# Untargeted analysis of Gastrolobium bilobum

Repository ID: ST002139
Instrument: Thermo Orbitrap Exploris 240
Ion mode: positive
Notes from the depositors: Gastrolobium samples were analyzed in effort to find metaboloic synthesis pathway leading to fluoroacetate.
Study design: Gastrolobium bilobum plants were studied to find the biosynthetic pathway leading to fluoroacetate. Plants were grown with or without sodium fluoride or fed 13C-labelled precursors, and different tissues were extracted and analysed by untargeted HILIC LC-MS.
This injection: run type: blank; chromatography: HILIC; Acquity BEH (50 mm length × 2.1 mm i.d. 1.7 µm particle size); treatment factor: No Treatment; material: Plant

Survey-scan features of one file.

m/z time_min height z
74.0965 0.01 2.1e6 -
82.0526 0.01 1.4e6 -
147.9836 0.02 3.9e4 -
66.0338 0.02 7.9e5 -
314.1805 0.02 4.0e4 -
95.0562 0.03 3.9e4 -
88.0756 0.04 7.6e5 -
82.0481 0.04 7.2e5 -
64.0158 0.04 6.3e5 -
121.9661 0.04 4.0e4 -
493.3488 0.04 4.7e4 -
82.0526 0.05 1.3e6 -
55.0373 0.05 1.0e6 -
204.0841 0.05 5.6e4 -
94.0525 0.05 4.0e5 -
232.1696 0.05 4.0e4 -
102.1276 0.05 8.0e5 -
281.2137 0.05 6.6e4 -
166.1066 0.05 4.4e4 -
60.0665 0.05 5.3e4 -
108.0681 0.06 7.6e5 -
75.0553 0.06 1.9e5 -
225.1962 0.06 4.3e4 -
80.0381 0.06 3.8e4 -
79.0291 0.06 8.2e5 -
64.0158 0.06 6.0e5 -
83.0616 0.07 4.9e4 -
247.1665 0.07 3.8e4 -
182.9902 0.07 4.3e4 -
202.0825 0.07 3.7e4 -
55.0309 0.07 1.5e5 -
66.0338 0.07 6.8e5 -
94.0525 0.07 4.7e5 -
72.0444 0.07 5.7e4 -
200.9956 0.07 4.6e4 -
182.9896 0.07 3.9e4 -
88.1120 0.08 9.9e5 -
100.1120 0.08 8.7e5 -
494.8110 0.09 5.2e4 -
166.1069 0.09 4.4e4 -
